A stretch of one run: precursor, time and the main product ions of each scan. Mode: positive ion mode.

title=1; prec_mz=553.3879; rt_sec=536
# m/z;abundance
124.0602;1.8
171.0451;1.8
190.8847;2.2
264.1197;1.9
298.3367;3.5
299.3435;2.2
313.1711;20.8
342.7579;2.6
367.1612;1.7
418.0888;1.9
550.6268;63.9
551.2816;4.0
551.6319;40.6
553.3885;100.0

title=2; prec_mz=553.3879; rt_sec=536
# m/z;abundance
80.9148;0.9
263.1892;1.4
298.3312;3.0
299.3438;1.6
312.1599;1.0
313.1711;29.2
314.1748;4.4
315.1723;2.3
371.0948;1.0
550.6293;30.6
551.3167;0.9
551.3634;1.2
551.6307;11.7
553.3892;100.0

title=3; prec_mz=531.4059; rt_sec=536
# m/z;abundance
85.0710;16.8
97.0723;14.9
99.0919;6.6
104.9736;85.4
111.0902;10.9
122.9867;31.2
167.1580;6.8
241.2050;8.2
273.1763;34.9
291.1890;23.4
345.1991;39.9
346.2067;11.7
529.4644;14.3
531.4040;100.0

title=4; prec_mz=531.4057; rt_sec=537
# m/z;abundance
85.0710;16.8
97.0727;16.0
99.0881;6.2
104.9729;79.5
111.0906;10.3
122.9870;15.8
169.1747;8.9
273.1765;20.2
291.1845;22.9
292.1943;7.6
345.2032;24.8
346.2056;9.8
529.4561;9.4
531.4056;100.0

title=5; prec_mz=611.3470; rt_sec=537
# m/z;abundance
80.9162;12.9
141.0303;9.6
253.0928;9.8
264.9045;9.6
284.8004;8.8
313.1711;45.0
314.1767;9.8
367.1595;11.0
553.3880;100.0
554.3884;22.2
555.3969;9.8
609.3071;19.8
609.3360;20.1
611.3486;11.5

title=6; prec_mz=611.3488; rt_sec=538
# m/z;abundance
80.9153;3.8
90.9510;2.8
179.0471;3.0
263.1823;2.8
271.0993;2.5
313.1750;12.5
314.1721;5.1
315.1608;6.2
371.0918;2.8
553.3879;100.0
554.3920;29.0
555.4045;5.8
609.3333;10.9
611.3473;9.0

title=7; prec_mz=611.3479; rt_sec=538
# m/z;abundance
107.9399;5.9
123.0186;4.2
254.8121;4.1
313.1717;17.4
314.1702;10.1
329.1537;4.7
371.0962;4.6
553.3896;100.0
554.3987;40.1
555.3904;9.3
567.4003;4.1
590.5576;5.0
609.3375;22.3
611.3471;15.0

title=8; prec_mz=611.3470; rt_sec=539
# m/z;abundance
80.9169;19.9
96.9995;7.5
213.0154;6.6
262.8482;7.1
267.1226;6.3
313.1706;17.1
421.2069;7.1
441.2050;8.3
445.1980;6.4
447.0229;6.7
553.3897;100.0
554.3884;46.9
568.9722;6.3
609.3389;19.9

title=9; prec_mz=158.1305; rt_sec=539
# m/z;abundance
90.9463;20.3
102.0633;18.4
140.0826;5.3
141.0190;4.8
158.1339;100.0

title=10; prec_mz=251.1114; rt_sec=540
# m/z;abundance
80.9172;13.5
82.9144;37.1
122.0780;8.1
123.0173;11.9
146.0730;13.2
154.1378;12.6
163.0892;14.2
179.1220;9.7
185.8613;13.5
191.1580;12.6
193.0610;9.0
193.1128;16.1
194.0731;9.0
251.1114;100.0

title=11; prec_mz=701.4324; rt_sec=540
# m/z;abundance
90.9459;5.7
177.0716;6.4
185.0049;5.7
191.0098;11.0
241.1135;6.5
303.0713;5.9
318.8860;5.8
369.0418;5.8
386.9967;5.7
415.0379;5.7
480.0937;7.2
574.6923;7.2
698.4769;10.9
701.4317;100.0

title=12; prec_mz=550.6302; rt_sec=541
# m/z;abundance
82.9146;2.2
150.0365;2.0
255.1015;1.9
296.3171;2.9
298.3371;9.2
302.9781;1.9
313.1712;4.1
323.1339;2.7
348.9896;2.0
386.0918;2.5
424.1914;2.2
488.3701;2.2
493.9966;2.1
550.6256;100.0

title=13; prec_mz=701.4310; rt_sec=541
# m/z;abundance
123.0210;3.1
166.9770;2.9
190.8850;2.4
193.0042;2.4
197.0570;2.5
348.8807;2.7
488.9985;2.7
644.5338;2.9
650.5297;3.2
691.0593;4.1
698.4769;2.7
699.2994;2.9
699.3848;4.2
701.4311;100.0

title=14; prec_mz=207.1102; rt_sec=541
# m/z;abundance
80.9180;10.9
107.0226;11.4
124.0628;22.7
125.0460;6.6
133.0659;11.4
138.8714;9.1
148.0639;41.1
149.0656;25.0
165.0927;45.7
166.0923;15.9
193.1286;8.9
207.1071;100.0

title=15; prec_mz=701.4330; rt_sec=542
# m/z;abundance
184.8779;2.2
196.8354;2.1
197.0619;2.7
223.0574;2.6
311.1404;2.5
349.9736;2.1
392.0651;2.4
415.1917;2.9
415.2783;2.4
520.0950;2.5
550.3365;2.1
671.3873;2.2
699.3513;3.7
701.4307;100.0

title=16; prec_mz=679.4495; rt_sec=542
# m/z;abundance
209.0592;13.6
241.1261;13.4
294.0979;13.1
383.1327;23.3
495.2625;24.6
511.2556;36.9
567.3183;15.2
568.3327;13.9
605.3617;13.6
623.3904;29.6
624.3956;17.5
677.4729;18.1
677.5070;18.6
679.4459;100.0

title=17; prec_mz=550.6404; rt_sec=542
# m/z;abundance
177.0743;33.1
192.9582;28.0
255.1025;32.6
262.2391;20.6
291.1037;37.2
298.3401;100.0
337.1573;24.0
345.1580;29.7
354.9749;25.1
436.1880;29.2
447.2939;22.9
495.0030;28.0
547.3453;29.2
548.4100;29.7

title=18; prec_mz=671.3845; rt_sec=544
# m/z;abundance
118.0610;10.2
123.0164;12.4
134.9677;11.4
219.0493;9.1
226.9339;8.9
237.0979;26.4
297.1629;13.8
351.0737;9.4
393.2021;12.0
429.0797;9.4
452.8935;11.6
669.2993;10.0
669.5446;9.1
671.3837;100.0

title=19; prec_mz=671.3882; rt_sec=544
# m/z;abundance
80.9174;5.0
284.8067;3.8
287.1469;4.6
337.1885;3.7
353.1131;4.9
376.9215;4.8
413.2011;3.5
413.2452;4.0
459.1255;4.4
503.0648;4.2
513.0732;3.4
553.4534;7.2
650.6825;4.2
671.3845;100.0

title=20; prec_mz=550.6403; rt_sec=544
# m/z;abundance
97.0360;13.4
107.9400;13.8
161.0002;15.1
183.0330;14.1
187.0328;14.8
199.1120;14.4
207.0829;13.4
219.0382;13.4
251.0641;13.8
293.1220;23.7
298.3373;100.0
489.0641;14.4
547.3376;15.8
548.0795;18.9

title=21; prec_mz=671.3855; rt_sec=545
# m/z;abundance
149.1208;6.4
181.0667;8.7
183.0399;6.9
184.8698;6.9
200.9402;7.6
227.1165;7.3
413.2097;7.0
457.3911;6.6
501.6877;7.2
557.4370;6.4
669.2920;6.7
669.3420;11.6
669.6746;7.3
671.3853;100.0

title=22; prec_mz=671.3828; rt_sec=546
# m/z;abundance
180.0189;7.3
184.8697;7.8
251.0012;10.5
251.1098;7.6
339.1539;10.7
355.1664;10.2
365.1873;9.1
373.1496;7.9
385.1238;8.1
443.2180;9.9
587.9721;7.1
629.2691;8.4
669.3155;17.3
671.3849;100.0

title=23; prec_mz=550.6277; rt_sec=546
# m/z;abundance
80.9198;3.1
137.0351;1.6
172.9978;1.8
190.8850;1.8
271.1024;3.5
295.1074;2.2
297.3273;1.6
298.3344;5.7
307.1034;2.0
359.2061;1.6
449.1890;1.8
471.3086;1.7
547.3468;1.8
550.6261;100.0

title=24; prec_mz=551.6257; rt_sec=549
# m/z;abundance
80.9163;5.4
113.0258;3.9
133.0758;4.0
137.0338;5.3
251.1141;5.3
293.1258;4.0
296.3284;6.2
298.3349;29.1
299.3428;6.7
327.1317;3.9
411.2434;5.6
549.3695;5.8
549.4523;4.9
551.6331;100.0

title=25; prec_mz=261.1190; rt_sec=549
# m/z;abundance
82.9160;6.8
90.9487;6.5
124.0611;5.4
132.9615;3.7
138.0798;7.0
151.0511;6.1
158.9804;4.8
203.0068;5.5
204.1317;4.4
214.1985;4.5
221.0206;6.6
245.0857;3.8
259.2201;4.7
261.1180;100.0

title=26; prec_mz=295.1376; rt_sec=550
# m/z;abundance
83.0533;11.1
90.9465;12.5
123.0137;15.4
177.0742;12.7
181.0696;17.2
195.0827;10.7
221.1028;20.4
223.0768;11.8
235.1154;22.2
237.0933;20.4
237.1433;14.5
293.1186;22.7
293.1568;19.7
295.1367;100.0

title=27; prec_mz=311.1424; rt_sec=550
# m/z;abundance
82.9153;23.9
123.0166;43.7
140.8827;29.7
151.0521;18.9
181.0619;37.8
182.0667;19.8
203.0846;22.1
233.2071;28.8
237.0941;27.5
251.1100;47.3
276.2571;23.0
293.2707;27.0
309.1243;100.0
309.1541;39.2

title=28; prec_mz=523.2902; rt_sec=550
# m/z;abundance
82.9835;41.2
124.0177;44.5
179.1664;38.7
184.8667;74.8
190.8818;76.4
195.0836;48.7
204.9819;51.3
270.3008;57.1
291.1559;40.3
353.1610;39.5
449.2559;37.0
519.8735;37.8
521.2528;100.0
521.4562;38.7

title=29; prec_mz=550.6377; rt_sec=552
# m/z;abundance
99.0164;15.4
109.0382;17.1
123.0158;26.4
136.0513;14.4
237.1318;13.4
254.8081;16.4
277.1221;17.4
296.3144;17.4
298.3355;100.0
299.3405;34.5
309.1552;16.1
367.1673;17.4
547.3502;23.8
548.4290;18.7

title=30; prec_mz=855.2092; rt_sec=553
# m/z;abundance
181.0637;11.2
209.0654;11.4
222.1348;12.6
279.1033;12.4
283.0399;13.8
299.0481;11.4
323.1341;14.2
343.0152;16.8
356.0606;11.4
363.1369;11.9
445.1165;14.0
517.8438;17.0
853.4513;15.1
855.2069;100.0

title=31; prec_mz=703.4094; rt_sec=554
# m/z;abundance
206.8794;17.9
216.9087;15.4
313.1209;17.1
369.1379;15.6
371.0941;14.1
483.2353;19.4
631.3440;14.9
671.3830;100.0
672.3806;34.3
673.3880;33.3
685.3923;14.1
687.4022;13.6
701.4349;26.3
703.4106;82.6

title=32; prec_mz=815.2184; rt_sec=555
# m/z;abundance
98.0797;18.4
191.0110;19.0
221.0661;43.1
225.0270;17.8
235.1154;19.9
239.0784;41.9
283.0387;23.5
299.0531;34.9
355.0590;100.0
359.0236;18.4
400.9739;29.5
482.7160;19.9
503.1060;41.0
813.6694;19.6

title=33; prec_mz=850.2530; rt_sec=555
# m/z;abundance
266.9892;56.9
281.0368;40.1
285.0001;23.2
301.0412;20.9
355.0613;52.5
356.0601;51.4
357.0598;29.3
359.0292;28.9
371.0954;100.0
372.0884;32.3
429.0849;34.9
430.0802;32.8
445.1173;33.9
519.1383;20.2

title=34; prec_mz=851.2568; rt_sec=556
# m/z;abundance
164.0666;48.2
266.9839;51.8
297.0635;50.0
341.0092;64.0
353.1245;43.0
355.0613;96.5
359.0187;46.5
369.8887;45.6
371.0957;100.0
373.2661;42.1
437.0833;45.6
445.1178;86.9
683.3199;42.1
684.3107;41.2

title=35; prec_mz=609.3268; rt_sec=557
# m/z;abundance
80.9161;62.2
121.0353;30.1
181.0722;43.3
209.0637;85.3
214.9699;30.1
251.0825;36.4
272.2623;31.5
303.0761;30.1
310.9579;45.4
319.0515;37.1
381.0876;33.5
412.2235;30.8
607.3799;100.0
607.4349;52.4

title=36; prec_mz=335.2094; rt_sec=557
# m/z;abundance
83.0536;86.0
95.0570;74.4
97.0624;50.0
114.0647;80.3
139.0893;100.0
153.1064;59.3
191.1612;58.1
193.0618;51.2
219.0806;50.0
240.0811;55.8
240.2110;48.8
268.2485;93.0
333.1410;100.0
333.2039;62.8

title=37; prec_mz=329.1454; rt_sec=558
# m/z;abundance
91.9545;12.7
109.0439;12.1
121.0021;13.8
123.0158;21.6
137.0351;11.2
158.9421;18.4
159.9482;11.8
210.0634;14.4
231.8828;11.5
254.0914;11.5
255.1071;27.7
327.1301;16.4
327.1665;12.1
329.1457;100.0

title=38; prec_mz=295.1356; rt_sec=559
# m/z;abundance
90.9479;37.7
123.0191;50.0
123.0926;29.2
158.9422;100.0
163.0507;28.5
179.0530;57.7
181.0647;27.7
195.0791;76.2
207.0800;36.9
227.0757;27.7
237.0921;60.8
254.2815;33.1
259.0795;28.5
279.0387;33.8

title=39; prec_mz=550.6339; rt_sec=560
# m/z;abundance
80.9178;4.4
123.0208;2.0
209.0666;1.7
227.0773;1.6
245.0688;1.6
284.8122;1.9
291.1127;1.8
296.3281;1.6
298.3388;10.9
306.1295;1.8
309.0831;1.8
409.1861;2.0
547.3340;2.4
550.6263;100.0

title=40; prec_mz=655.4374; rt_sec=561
# m/z;abundance
123.0213;21.8
181.0638;15.5
223.0832;23.8
345.1132;15.8
409.2687;15.8
417.2035;15.8
417.2328;24.1
423.2709;17.8
445.2642;41.6
460.2895;100.0
523.3090;14.9
652.4509;15.5
653.3619;35.3
655.4401;38.0

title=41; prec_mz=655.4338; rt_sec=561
# m/z;abundance
80.9155;9.5
123.0146;10.1
323.1670;9.7
417.2328;11.2
439.2285;12.0
445.2635;48.4
460.2895;42.1
461.2928;14.6
461.3203;10.8
462.2943;13.1
481.2856;9.5
612.9739;10.1
653.3349;18.9
655.4333;100.0

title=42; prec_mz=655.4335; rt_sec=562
# m/z;abundance
140.0448;4.7
223.0809;5.3
255.1225;5.8
295.1375;4.4
344.9226;4.6
445.2666;38.5
446.2744;8.5
460.2896;24.3
461.3004;11.9
462.3008;5.0
653.3214;8.0
653.3740;5.8
653.4476;4.3
655.4341;100.0

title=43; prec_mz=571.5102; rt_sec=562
# m/z;abundance
80.9156;25.3
153.0687;8.6
192.9923;8.4
207.1181;9.2
237.0960;11.8
251.0759;13.7
269.1630;13.7
299.1387;8.4
331.1829;10.4
409.1278;9.4
495.2581;9.4
569.2907;20.1
569.5825;8.8
571.5055;100.0

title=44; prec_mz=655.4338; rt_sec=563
# m/z;abundance
80.9161;4.2
123.0160;3.1
237.0936;3.9
329.1402;2.3
417.2373;3.5
418.2347;4.1
445.2639;39.6
446.2653;5.5
460.2900;23.2
461.2934;5.1
462.2920;3.5
653.3428;2.9
653.4375;3.9
655.4347;100.0

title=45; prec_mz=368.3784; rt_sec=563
# m/z;abundance
80.9188;100.0
82.9171;45.7
90.9508;24.0
123.0178;80.6
138.0422;47.4
183.0388;25.7
222.0722;24.6
233.1042;30.3
238.1000;26.3
266.1421;24.6
279.1459;25.7
309.1173;25.1
333.0909;25.1
366.3656;77.7

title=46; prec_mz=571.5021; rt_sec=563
# m/z;abundance
80.9167;11.5
122.0442;13.0
222.1530;12.8
252.9451;12.3
267.1024;17.4
269.8568;11.5
312.9389;12.0
313.2234;11.8
439.2188;12.5
555.1693;12.3
568.4630;20.7
569.3005;28.4
569.4883;13.8
571.5010;100.0

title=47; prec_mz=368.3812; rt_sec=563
# m/z;abundance
80.9172;8.4
82.9145;8.9
97.0339;5.1
123.0175;10.5
135.0551;6.2
181.0647;5.0
249.0907;5.2
279.0442;6.3
309.1201;5.4
311.1472;5.6
311.1724;6.6
366.1889;5.7
366.3646;6.1
368.3832;100.0

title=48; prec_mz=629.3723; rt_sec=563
# m/z;abundance
79.0240;15.8
80.9179;17.9
111.0545;15.8
123.0152;21.5
237.0938;14.2
250.1629;15.1
274.9645;16.4
326.0519;14.2
387.1740;13.9
535.1573;16.4
626.3134;13.9
626.5029;17.0
627.3010;30.6
629.3693;100.0

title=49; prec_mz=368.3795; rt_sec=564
# m/z;abundance
80.9171;9.7
82.9180;3.4
123.0155;4.1
138.0387;4.8
163.0497;4.7
181.0644;12.3
223.0805;3.9
234.0962;4.2
237.0896;4.2
265.1263;4.4
307.1612;4.5
354.1211;3.3
366.3554;6.1
368.3806;100.0

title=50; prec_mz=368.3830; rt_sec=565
# m/z;abundance
90.9503;11.6
127.0493;15.1
137.0347;17.2
149.1112;15.3
154.0349;12.2
179.0519;15.6
181.0649;20.9
184.8707;19.0
223.0846;20.1
237.0912;21.7
295.1476;14.8
311.1363;18.0
366.3620;19.6
368.3806;100.0

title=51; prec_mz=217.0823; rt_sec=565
# m/z;abundance
80.9163;100.0
82.9146;27.0
130.0103;29.6
133.9073;40.8
137.0380;29.6
159.0812;21.1
165.0646;26.3
170.0920;19.7
186.1299;26.3
199.0202;23.7

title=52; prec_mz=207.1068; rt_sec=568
# m/z;abundance
80.9184;42.8
95.0219;9.7
124.0636;23.0
148.0634;29.5
161.0803;10.6
162.0676;7.4
165.0922;46.0
166.0762;32.2
166.9494;5.0
189.0780;13.0
207.1060;100.0

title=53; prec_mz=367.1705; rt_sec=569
# m/z;abundance
80.9165;43.3
82.9143;39.7
123.0944;24.7
147.0922;24.2
169.0255;36.6
181.0627;34.0
198.8447;23.7
200.9225;30.9
211.0853;25.8
237.0988;60.3
307.1415;27.3
307.1830;26.3
319.1813;23.7
365.1786;100.0

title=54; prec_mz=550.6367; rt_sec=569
# m/z;abundance
80.9189;2.1
121.0619;1.6
218.0620;1.4
273.1329;2.1
294.1335;1.4
296.3210;1.7
298.3335;12.7
299.3425;2.5
325.1107;1.3
326.7650;1.5
395.1618;1.4
547.3415;1.5
548.4190;2.0
550.6294;100.0

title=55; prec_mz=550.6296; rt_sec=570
# m/z;abundance
80.9153;3.2
90.9468;2.4
105.0424;1.1
107.9383;1.3
191.0106;1.1
216.9050;2.4
298.3370;6.6
299.3439;1.5
305.2320;1.3
350.8835;1.2
383.1625;1.3
411.0473;1.1
547.3591;2.2
550.6270;100.0

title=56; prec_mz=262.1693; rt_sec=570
# m/z;abundance
90.9482;20.5
96.8934;17.0
123.0885;19.9
132.9678;19.9
134.0425;18.2
146.9133;24.4
174.9782;19.9
189.0733;18.8
203.0128;18.2
205.0993;17.6
215.0551;29.5
217.0325;23.9
217.1411;18.8
262.1666;100.0

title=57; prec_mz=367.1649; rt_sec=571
# m/z;abundance
80.9163;70.8
138.8814;18.7
158.9439;17.5
181.0646;26.4
184.8712;21.5
191.0111;18.7
251.1055;23.2
255.1032;18.7
296.1001;18.7
309.1174;31.3
310.0833;19.9
365.1451;55.3
365.1839;96.3
367.1664;100.0

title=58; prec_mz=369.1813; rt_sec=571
# m/z;abundance
123.0167;17.7
150.0086;9.9
183.0436;22.2
251.1104;9.6
255.1049;10.5
281.1248;10.7
281.1530;9.4
293.1289;9.6
309.1268;16.2
310.1472;9.4
367.1658;77.4
367.2003;42.7
367.3679;16.5
369.1829;100.0

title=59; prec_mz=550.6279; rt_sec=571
# m/z;abundance
80.9173;1.4
158.9465;1.5
216.9035;1.4
251.1169;1.3
298.3370;12.2
299.3348;3.1
309.1421;1.5
381.1452;1.4
463.2277;1.4
532.5277;1.6
547.3413;1.4
548.3646;1.8
548.3928;2.0
550.6267;100.0

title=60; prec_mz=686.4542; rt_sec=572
# m/z;abundance
125.0213;60.9
191.0084;60.9
263.1494;62.3
283.0974;95.7
287.1137;68.1
377.8939;58.0
394.1175;69.6
458.9753;94.2
495.9686;60.9
631.3374;65.2
640.1094;69.6
649.9979;59.4
683.3530;100.0
683.5284;72.4

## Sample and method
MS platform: maXis
Study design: Evaluation of a fecal sampling kit by LC-MS, comparing swab storage solutions of 95% versus 100% ethanol. Kit components (swabs, solutions) and solvents were run as blanks alongside human fecal swab samples.
Run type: blank
Title: 20200205 FecalKit LCMS Evaluation
Keywords: fecal, swabs
Accession: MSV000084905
